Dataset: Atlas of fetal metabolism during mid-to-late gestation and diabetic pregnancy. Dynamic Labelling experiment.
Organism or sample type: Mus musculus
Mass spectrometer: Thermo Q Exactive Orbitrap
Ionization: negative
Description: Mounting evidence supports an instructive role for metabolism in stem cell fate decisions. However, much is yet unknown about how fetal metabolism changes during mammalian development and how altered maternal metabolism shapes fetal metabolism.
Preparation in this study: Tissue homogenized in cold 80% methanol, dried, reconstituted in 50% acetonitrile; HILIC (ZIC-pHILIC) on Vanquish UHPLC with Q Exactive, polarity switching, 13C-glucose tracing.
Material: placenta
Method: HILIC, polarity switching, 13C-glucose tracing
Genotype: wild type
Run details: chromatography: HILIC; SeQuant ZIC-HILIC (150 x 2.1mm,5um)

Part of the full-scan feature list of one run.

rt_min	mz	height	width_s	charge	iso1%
2.36	148.0423	3.1e4	35	-	-
2.36	140.9767	2.6e4	139	-	-
2.36	178.0167	2.4e4	13	-	-
2.36	192.0489	2.1e4	32	-	-
2.36	117.9273	2.1e4	88	-	-
2.41	194.9047	1.8e5	91	-	-
2.41	178.0496	1.2e5	36	-	-
2.41	208.0600	3.7e4	36	-	-
2.41	195.9047	3.1e4	88	-	-
2.41	209.0895	2.6e4	88	-	-
2.41	228.9308	2.1e4	88	-	-
2.41	200.0918	1.5e4	19	-	-
2.41	116.0702	1.2e4	39	-	-
2.41	253.1437	1.0e4	23	-	-
2.47	109.0281	8.4e4	13	-	-
2.47	166.0457	3.3e4	33	-	-
2.47	387.9967	2.5e4	136	-	-
2.47	83.9899	1.7e4	19	-	-
2.47	149.0264	1.5e4	19	-	-
2.47	275.1029	1.3e4	19	-	-
2.47	154.0497	9.9e3	46	-	-
2.52	188.0341	4.1e4	36	-	-
2.52	121.0235	3.3e4	23	-	-
2.52	291.1992	3.0e4	262	-	-
2.52	491.9893	3.0e4	136	-	-
2.52	120.9951	2.0e4	240	-	-
2.52	261.0542	2.0e4	29	-	-
2.52	169.0604	1.5e4	32	-	-
2.52	296.0812	1.5e4	16	-	-
2.52	414.0122	1.2e4	19	-	-
2.57	217.0165	2.8e4	13	-	-
2.57	245.0922	2.5e4	32	-	-
2.57	411.0884	1.5e4	62	-	-
2.57	260.9283	1.5e4	72	-	-
2.63	125.8987	2.1e5	16	-	-
2.63	214.8316	2.0e5	10	-	-
2.63	142.9561	1.9e5	16	-	-
2.63	212.8336	1.8e5	10	-	-
2.63	132.8664	1.6e5	16	-	-
2.63	132.9280	1.3e5	16	-	-
2.63	134.8637	9.0e4	16	-	-
2.63	127.8959	7.9e4	16	-	-
2.63	144.9532	6.1e4	13	-	-
2.63	277.0588	4.4e4	26	-	-
2.63	136.8618	4.2e4	13	-	-
2.63	123.0549	2.2e4	49	-	-
2.63	279.0560	1.8e4	19	-	-
2.63	297.1522	1.5e4	95	-	-
2.63	182.9874	1.4e4	111	-	-
2.63	156.9428	1.3e4	107	-	-
2.68	121.0392	1.6e5	16	-	-
2.68	105.9346	1.2e5	16	-	-
2.68	241.0820	1.1e5	26	-	-
2.68	280.9021	7.2e4	142	-	-
2.68	223.7971	6.2e4	10	-	-
2.68	107.9328	5.1e4	13	-	-
2.68	358.8793	3.4e4	139	-	-
2.68	203.0485	1.2e4	23	-	-
2.68	603.1174	1.1e4	39	-	-
2.68	289.0490	1.1e4	16	-	-
2.68	210.1125	1.1e4	26	-	-
2.73	220.9351	7.6e4	146	-	-
2.73	298.9126	6.7e4	142	-	-
2.73	229.0377	2.8e4	19	-	-
2.73	121.0330	2.3e4	26	-	-
2.73	321.0105	1.7e4	111	-	-
2.73	231.0410	1.5e4	98	-	-
2.73	339.1987	1.3e4	39	-	-
2.73	219.1127	1.3e4	16	-	-
2.73	462.8533	1.1e4	39	-	-
2.79	239.9998	4.8e4	16	-	-
2.79	237.0906	4.7e4	39	-	-
2.79	320.8945	4.0e4	136	-	-
2.79	152.9850	2.2e4	20	-	-
2.79	188.0704	2.0e4	19	-	-
2.79	186.0761	1.8e4	101	-	-
2.79	254.1026	1.2e4	88	-	-
2.79	296.8760	1.1e4	88	-	-
2.79	213.1485	1.0e4	20	-	-
2.79	396.0244	9.7e3	36	-	-
2.84	176.0374	1.1e5	32	-	-
2.84	151.0499	9.8e4	20	-	-
2.84	188.0011	8.5e4	13	-	-
2.84	197.0218	5.9e4	26	-	-
2.84	172.0601	2.8e4	55	-	-
2.84	212.0224	1.9e4	20	-	-
2.84	210.0065	1.7e4	13	-	-
2.84	221.0920	1.6e4	45	-	-
2.84	157.0604	1.6e4	114	-	-
2.84	108.0441	1.2e4	107	-	-
2.84	402.8861	1.2e4	88	-	-
2.84	145.0856	1.0e4	16	-	-
2.84	196.0967	9.8e3	33	-	-
2.90	231.1340	2.2e5	29	1	10
2.90	355.0967	7.6e4	146	-	-
2.90	144.0652	5.9e4	32	-	-
2.90	202.0498	5.3e4	16	-	-
2.90	265.1186	4.5e4	46	-	-
2.90	126.0546	3.5e4	39	-	-
2.90	227.1026	2.6e4	39	-	-
